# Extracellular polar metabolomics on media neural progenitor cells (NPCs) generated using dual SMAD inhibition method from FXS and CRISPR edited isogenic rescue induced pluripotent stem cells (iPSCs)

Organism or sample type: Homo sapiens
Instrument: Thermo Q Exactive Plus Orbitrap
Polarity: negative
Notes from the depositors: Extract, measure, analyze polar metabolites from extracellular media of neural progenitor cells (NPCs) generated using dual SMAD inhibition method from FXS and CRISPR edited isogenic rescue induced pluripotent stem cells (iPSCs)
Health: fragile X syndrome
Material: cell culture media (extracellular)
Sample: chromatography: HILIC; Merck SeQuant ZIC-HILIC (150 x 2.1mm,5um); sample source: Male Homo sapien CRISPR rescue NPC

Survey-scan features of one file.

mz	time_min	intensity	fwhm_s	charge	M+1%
133.051	10.33	4.1e5	7	-	-
152.045	10.33	1.3e5	43	-	-
158.035	10.33	1.1e5	14	-	-
204.088	10.33	8.3e4	6	-	-
146.045	10.33	8.0e4	40	-	-
203.093	10.33	6.7e4	6	-	-
170.081	10.33	6.4e4	17	-	-
165.066	10.33	5.8e4	6	-	-
220.064	10.34	1.9e5	10	-	-
182.046	10.35	6.2e4	11	-	-
195.051	10.35	5.6e4	17	-	-
274.880	10.38	5.6e4	93	-	-
87.007	10.40	4.7e5	37	-	-
172.964	10.40	1.3e5	9	-	-
94.976	10.43	1.8e5	6	-	-
172.950	10.43	1.4e5	16	-	-
156.951	10.43	1.4e5	93	-	-
173.961	10.43	6.0e4	7	-	-
392.864	10.43	6.4e4	95	-	-
133.051	10.45	6.6e5	9	-	-
157.051	10.45	6.5e5	16	-	-
120.056	10.45	6.3e5	14	-	-
171.067	10.45	5.8e5	16	-	-
130.040	10.45	5.7e5	16	-	-
159.067	10.45	5.3e5	14	-	-
189.077	10.45	3.4e5	32	-	-
173.046	10.45	3.3e5	13	-	-
119.024	10.45	3.2e5	9	-	-
202.073	10.45	2.7e5	16	-	-
201.078	10.45	2.4e5	7	-	-
198.078	10.45	2.4e5	16	-	-
173.082	10.45	2.3e5	9	-	-
210.078	10.45	2.0e5	14	-	-
116.024	10.45	1.9e5	14	-	-
225.089	10.45	1.9e5	7	-	-
188.057	10.45	1.9e5	13	-	-
183.067	10.45	1.6e5	16	-	-
185.082	10.45	1.5e5	32	-	-
156.056	10.45	1.5e5	17	-	-
119.060	10.45	1.4e5	14	-	-
89.013	10.45	1.4e5	7	-	-
123.019	10.45	1.4e5	30	-	-
243.100	10.45	1.1e5	7	-	-
176.046	10.45	1.0e5	13	-	-
135.030	10.45	1.0e5	17	-	-
239.105	10.45	9.6e4	5	-	-
158.071	10.45	9.5e4	9	-	-
203.093	10.45	9.5e4	6	-	-
176.057	10.45	9.4e4	37	-	-
148.062	10.45	9.3e4	13	-	-
140.045	10.45	9.2e4	10	-	-
142.040	10.45	9.1e4	9	-	-
242.104	10.45	9.0e4	12	-	-
230.105	10.45	8.7e4	7	-	-
213.078	10.45	8.1e4	13	-	-
217.072	10.45	7.9e4	14	-	-
244.084	10.45	7.9e4	6	-	-
234.933	10.45	7.7e4	21	-	-
172.051	10.45	7.5e4	9	-	-
153.030	10.45	6.9e4	6	-	-
220.084	10.45	6.9e4	3	-	-
227.105	10.45	6.5e4	10	-	-
251.105	10.45	6.1e4	7	-	-
154.050	10.45	5.8e4	10	-	-
231.088	10.45	5.7e4	4	-	-
328.925	10.45	9.1e4	85	-	-
138.066	10.47	2.1e5	47	-	-
96.055	10.47	9.9e4	46	-	-
193.090	10.47	7.0e4	16	-	-
152.970	10.47	5.8e4	7	-	-
133.051	10.50	4.2e5	4	-	-
168.980	10.50	1.9e5	12	-	-
146.054	10.50	1.1e5	14	-	-
118.003	10.50	8.8e4	16	-	-
430.836	10.50	8.2e4	95	-	-
117.055	10.50	7.4e4	35	-	-
253.084	10.50	6.4e4	12	-	-
150.041	10.50	6.0e4	14	-	-
175.961	10.50	5.9e4	6	-	-
346.879	10.50	5.9e4	13	-	-
212.057	10.50	5.6e4	14	-	-
427.061	10.52	1.7e5	39	1	26
172.969	10.52	8.9e4	12	-	-
136.935	10.52	7.2e4	7	-	-
172.950	10.55	1.4e5	7	-	-
118.008	10.55	7.1e4	14	-	-
94.982	10.57	2.0e5	19	-	-
371.869	10.57	1.3e5	65	-	-
91.029	10.59	4.5e5	7	-	-
276.973	10.59	8.5e4	12	-	-
191.093	10.59	7.5e4	10	-	-
139.039	10.59	7.2e4	42	-	-
172.965	10.62	1.3e5	10	-	-
213.089	10.62	1.2e5	14	-	-
256.991	10.62	1.1e5	19	-	-
95.012	10.62	8.3e4	19	-	-
203.056	10.62	8.2e4	30	-	-
204.088	10.62	7.7e4	6	-	-
173.961	10.62	6.2e4	13	-	-
138.055	10.62	5.7e4	16	-	-
158.046	10.64	1.7e5	14	-	-
191.057	10.64	1.2e5	13	-	-
211.073	10.64	8.9e4	12	-	-
176.046	10.64	8.6e4	14	-	-
199.073	10.64	8.3e4	10	-	-
158.035	10.64	7.0e4	12	-	-
174.016	10.64	5.9e4	9	-	-
172.950	10.67	1.5e5	13	-	-
92.974	10.69	6.5e4	12	-	-
268.902	10.69	6.2e4	65	-	-
94.003	10.71	1.6e5	10	-	-
116.024	10.71	1.4e5	14	-	-
96.008	10.71	1.3e5	20	-	-
135.030	10.71	1.3e5	6	-	-
134.071	10.71	1.1e5	13	-	-
411.090	10.71	1.1e5	20	1	20
146.054	10.71	1.1e5	13	-	-
96.055	10.71	8.6e4	7	-	-
199.062	10.71	7.9e4	14	-	-
148.062	10.71	7.8e4	7	-	-
151.062	10.71	7.0e4	6	-	-
190.017	10.71	6.5e4	6	-	-
215.056	10.71	6.4e4	6	-	-
126.019	10.71	6.3e4	22	-	-
562.858	10.72	2.5e5	6	1	29
466.870	10.72	1.4e5	6	1	21
418.908	10.72	1.4e5	3	-	-
388.892	10.72	1.4e5	6	1	21
259.013	10.72	1.3e5	26	-	-
485.134	10.72	9.2e4	6	1	26
544.847	10.72	8.6e4	4	1	42
640.835	10.72	7.6e4	6	1	35
91.029	10.74	6.9e5	9	-	-
136.051	10.74	5.5e5	14	-	-
133.051	10.74	4.4e5	7	-	-
297.153	10.74	3.9e5	13	1	15
288.950	10.74	3.5e5	10	-	-
194.905	10.74	3.3e5	105	-	-
339.200	10.74	3.2e5	13	1	19
107.024	10.74	3.2e5	14	-	-
340.931	10.74	3.0e5	4	1	16
139.006	10.74	2.5e5	73	-	-
142.980	10.74	2.0e5	6	-	-
248.080	10.74	1.8e5	4	2	35
166.061	10.74	1.6e5	14	-	-
78.958	10.74	1.6e5	60	-	-
336.899	10.74	1.6e5	7	1	24
165.040	10.74	1.5e5	19	-	-
152.046	10.74	1.4e5	13	-	-
135.011	10.74	1.3e5	53	-	-
262.953	10.74	1.3e5	6	-	-
499.150	10.74	1.2e5	6	1	21
366.927	10.74	1.1e5	9	1	16
287.954	10.74	1.1e5	9	-	-
132.019	10.74	1.1e5	13	-	-
139.937	10.74	1.0e5	4	-	-
109.941	10.74	1.0e5	6	-	-
176.057	10.74	9.5e4	13	-	-
203.093	10.74	9.3e4	14	-	-
72.992	10.74	9.1e4	128	-	-
396.865	10.74	8.7e4	6	1	30
110.043	10.74	8.6e4	14	-	-
474.843	10.74	8.5e4	5	1	40
162.078	10.74	7.6e4	6	-	-
132.037	10.74	6.5e4	9	-	-
444.905	10.74	6.2e4	4	-	-
115.050	10.74	6.2e4	7	-	-
314.889	10.74	5.8e4	7	-	-
252.925	10.74	5.7e4	4	-	-
426.880	10.74	2.1e5	4	1	23
488.924	10.74	1.3e5	3	-	-
234.914	10.74	7.0e4	3	-	-
79.956	10.76	2.8e5	6	-	-
238.891	10.76	1.1e5	6	-	-
408.870	10.76	1.1e5	4	1	31
272.922	10.76	1.1e5	4	-	-
274.897	10.76	7.3e4	7	-	-
611.145	10.77	7.4e4	16	-	-
314.958	10.79	7.9e4	7	-	-
114.027	10.79	6.2e4	13	-	-
118.941	10.81	3.1e5	22	-	-
174.929	10.81	1.7e5	11	-	-
152.917	10.81	1.1e5	19	-	-
103.998	10.81	7.2e4	52	-	-
163.049	10.81	6.9e4	6	-	-
352.959	10.81	3.8e5	13	1	11
136.939	10.83	9.3e4	16	-	-
450.791	10.83	8.4e4	11	-	-
97.181	10.83	7.2e4	16	-	-
156.926	10.86	4.2e5	11	-	-
254.894	10.86	3.6e5	8	-	-
176.916	10.86	3.4e5	10	-	-
314.862	10.86	2.7e5	13	-	-
195.926	10.86	2.6e5	11	-	-
196.931	10.86	2.6e5	10	-	-
94.983	10.86	1.7e5	6	-	-
218.905	10.86	1.3e5	13	-	-
166.050	10.86	6.7e4	49	-	-
236.884	10.86	5.2e5	7	-	-
456.809	10.86	9.4e4	13	-	-
434.814	10.86	8.5e4	10	1	30
79.956	10.88	5.7e5	4	-	-
133.051	10.88	3.7e5	12	-	-
176.941	10.88	3.3e5	13	-	-
336.859	10.88	2.6e5	13	-	-
330.842	10.88	2.0e5	10	-	-
196.062	10.88	1.2e5	4	-	-
238.879	10.88	1.0e5	8	-	-
138.019	10.88	1.0e5	46	-	-
259.839	10.88	7.2e4	10	-	-
96.056	10.88	6.3e4	9	-	-
80.964	10.91	5.4e5	37	-	-
96.968	10.91	4.3e5	9	-	-
92.974	10.91	8.2e4	16	-	-
377.086	10.91	6.7e4	4	-	-
152.985	10.91	6.5e4	9	-	-
177.932	10.91	6.3e4	6	-	-
218.944	10.93	1.1e5	14	-	-
94.950	10.93	8.4e4	13	-	-
312.894	10.93	6.9e4	17	-	-
120.971	10.93	5.7e4	6	-	-
96.964	10.95	1.3e5	7	-	-
356.889	10.95	7.0e4	16	-	-
185.154	10.95	6.3e4	7	-	-
253.914	10.98	6.3e5	16	-	-
85.028	10.98	4.6e5	91	-	-
96.963	10.98	4.3e5	11	-	-
91.029	10.98	4.1e5	6	-	-
196.975	10.98	1.6e5	13	-	-
204.981	10.98	1.5e5	9	-	-
271.925	10.98	1.3e5	6	-	-
272.922	10.98	1.2e5	6	-	-
134.017	10.98	1.0e5	16	-	-
452.877	10.98	8.1e4	5	1	34
260.873	10.98	6.8e4	7	-	-
120.995	10.98	6.7e4	6	-	-
255.910	10.98	6.2e4	6	-	-
130.035	10.98	6.0e4	9	-	-
334.864	10.98	5.6e4	10	-	-
330.892	11.00	5.7e5	4	1	17
410.946	11.00	4.8e5	3	1	11
173.008	11.00	3.3e5	12	-	-
139.006	11.00	2.6e5	91	-	-
265.148	11.00	2.3e5	78	1	17
174.946	11.00	1.5e5	10	-	-
408.870	11.00	1.4e5	4	1	17
135.011	11.00	1.3e5	13	-	-
189.040	11.00	1.3e5	13	-	-
139.937	11.00	1.1e5	7	-	-
109.941	11.00	1.0e5	7	-	-
488.924	11.00	8.0e4	4	-	-
158.126	11.00	6.6e4	6	-	-
297.153	11.01	3.8e5	10	1	17
339.200	11.01	3.3e5	14	1	22
426.880	11.01	2.7e5	4	1	24
248.080	11.01	1.8e5	4	2	17
336.899	11.01	1.6e5	6	1	36
234.914	11.01	8.2e4	5	-	-
259.013	11.03	1.5e5	9	-	-
485.134	11.03	1.2e5	10	1	24
396.866	11.03	1.0e5	6	1	34
172.948	11.03	9.7e4	12	-	-
157.013	11.03	8.2e4	14	-	-
274.897	11.03	7.5e4	9	-	-
414.876	11.03	6.0e4	4	-	-
562.858	11.03	4.0e5	4	1	29
388.892	11.03	2.2e5	6	1	16
466.869	11.03	1.9e5	6	1	30
474.843	11.03	1.4e5	6	1	36
544.847	11.03	1.2e5	5	1	33
427.136	11.03	8.1e4	9	1	16
622.825	11.03	5.9e4	6	1	39
210.931	11.05	3.6e5	75	-	-
411.090	11.05	1.2e5	9	-	-
640.835	11.05	1.1e5	6	1	39
209.934	11.05	9.3e4	78	-	-
499.150	11.05	8.7e4	12	1	38
236.912	11.05	7.7e4	7	-	-
136.039	11.05	6.2e4	16	-	-
286.912	11.05	4.8e5	81	-	-
237.091	11.07	3.6e5	98	-	-
288.909	11.07	2.0e5	80	-	-
364.890	11.07	1.1e5	77	1	35
430.836	11.07	8.1e4	84	1	40
146.045	11.07	7.5e4	10	-	-
193.090	11.07	7.0e4	6	-	-
170.081	11.07	5.7e4	10	-	-
120.019	11.10	1.9e5	12	-	-
172.969	11.10	1.3e5	39	-	-
172.051	11.10	8.7e4	9	-	-
177.041	11.10	8.7e4	9	-	-
352.858	11.10	8.4e4	40	-	-
115.014	11.10	7.7e4	7	-	-
144.019	11.10	7.0e4	6	-	-
185.154	11.10	6.8e4	16	-	-
92.024	11.12	7.0e5	13	-	-
120.056	11.12	6.4e5	20	-	-
171.067	11.12	6.3e5	22	1	9
133.051	11.12	6.0e5	9	-	-
159.067	11.12	5.1e5	10	-	-
175.062	11.12	5.0e5	10	-	-
108.019	11.12	4.8e5	13	-	-
186.078	11.12	4.6e5	20	-	-
124.050	11.12	3.9e5	22	-	-
147.067	11.12	3.8e5	22	-	-
149.046	11.12	3.6e5	10	-	-
110.035	11.12	3.5e5	13	-	-
189.077	11.12	3.3e5	13	-	-
198.078	11.12	3.3e5	45	-	-
187.062	11.12	3.2e5	20	-	-
172.062	11.12	3.1e5	12	-	-
146.035	11.12	3.0e5	10	-	-
173.046	11.12	2.9e5	17	-	-
177.077	11.12	2.9e5	20	-	-
214.073	11.12	2.4e5	10	-	-
158.046	11.12	2.1e5	19	-	-
116.024	11.12	2.1e5	10	-	-
173.082	11.12	2.1e5	20	-	-
210.078	11.12	2.0e5	23	-	-
135.030	11.12	1.9e5	16	-	-
138.066	11.12	1.9e5	14	-	-
152.046	11.12	1.9e5	16	-	-
188.057	11.12	1.8e5	10	-	-
108.055	11.12	1.8e5	22	-	-
213.089	11.12	1.7e5	20	-	-
178.061	11.12	1.5e5	12	-	-
161.082	11.12	1.5e5	10	-	-
138.030	11.12	1.5e5	12	-	-
199.062	11.12	1.4e5	19	-	-
203.057	11.12	1.4e5	10	-	-
96.055	11.12	1.4e5	7	-	-
160.062	11.12	1.4e5	10	-	-
191.057	11.12	1.3e5	10	-	-
135.019	11.12	1.3e5	10	-	-
200.094	11.12	1.3e5	19	-	-
176.046	11.12	1.3e5	9	-	-
203.093	11.12	1.3e5	13	-	-
204.088	11.12	1.3e5	12	-	-
169.051	11.12	1.2e5	10	-	-
162.078	11.12	1.2e5	12	-	-
135.067	11.12	1.2e5	9	-	-
148.062	11.12	1.1e5	22	-	-
132.019	11.12	1.1e5	17	-	-
149.035	11.12	1.1e5	9	-	-
89.013	11.12	1.1e5	9	-	-
142.040	11.12	1.0e5	10	-	-
158.035	11.12	1.0e5	12	-	-
211.073	11.12	9.9e4	23	-	-
162.030	11.12	9.4e4	45	-	-
180.077	11.12	9.3e4	9	-	-
151.061	11.12	9.2e4	10	-	-
104.024	11.12	9.1e4	9	-	-
158.071	11.12	9.1e4	16	-	-
191.093	11.12	9.1e4	19	-	-
170.046	11.12	9.1e4	10	-	-
207.088	11.12	8.9e4	6	-	-
153.030	11.12	8.7e4	58	-	-
165.077	11.12	8.3e4	14	-	-
79.029	11.12	8.3e4	12	-	-
117.045	11.12	8.2e4	9	-	-
137.046	11.12	8.0e4	9	-	-
215.056	11.12	7.8e4	14	-	-
213.078	11.12	7.6e4	13	-	-
100.003	11.12	7.3e4	10	-	-
167.057	11.12	7.3e4	64	-	-
217.073	11.12	7.2e4	7	-	-
201.089	11.12	7.2e4	7	-	-
122.043	11.12	7.2e4	10	-	-
195.905	11.12	6.8e4	13	-	-
168.041	11.12	6.8e4	9	-	-
173.961	11.12	6.2e4	10	-	-
153.066	11.12	6.2e4	6	-	-
119.043	11.12	5.6e4	6	-	-
122.071	11.12	5.6e4	16	-	-
258.921	11.12	5.6e4	116	-	-
231.088	11.12	5.6e4	7	-	-
90.970	11.15	4.6e5	68	-	-
172.950	11.15	1.4e5	23	-	-
199.073	11.15	1.2e5	10	-	-
242.104	11.15	8.9e4	32	-	-
215.093	11.15	6.0e4	7	-	-
229.072	11.15	5.9e4	19	-	-
80.964	11.17	5.5e5	12	-	-
87.007	11.17	4.8e5	10	-	-
294.889	11.17	2.7e5	89	-	-
371.869	11.17	1.5e5	81	-	-
172.949	11.17	1.4e5	13	-	-
76.003	11.17	9.7e4	16	-	-
95.012	11.17	8.2e4	27	-	-
287.912	11.17	8.0e4	74	-	-
92.974	11.19	6.4e4	10	-	-
115.050	11.19	6.3e4	6	-	-
154.050	11.19	5.9e4	7	-	-
311.902	11.22	2.9e5	90	1	11
94.992	11.22	2.9e5	10	-	-
312.899	11.22	2.0e5	84	-	-
175.024	11.22	1.9e5	33	-	-
94.950	11.22	8.8e4	120	-	-
281.108	11.22	7.5e4	25	-	-
274.880	11.22	6.5e4	84	-	-
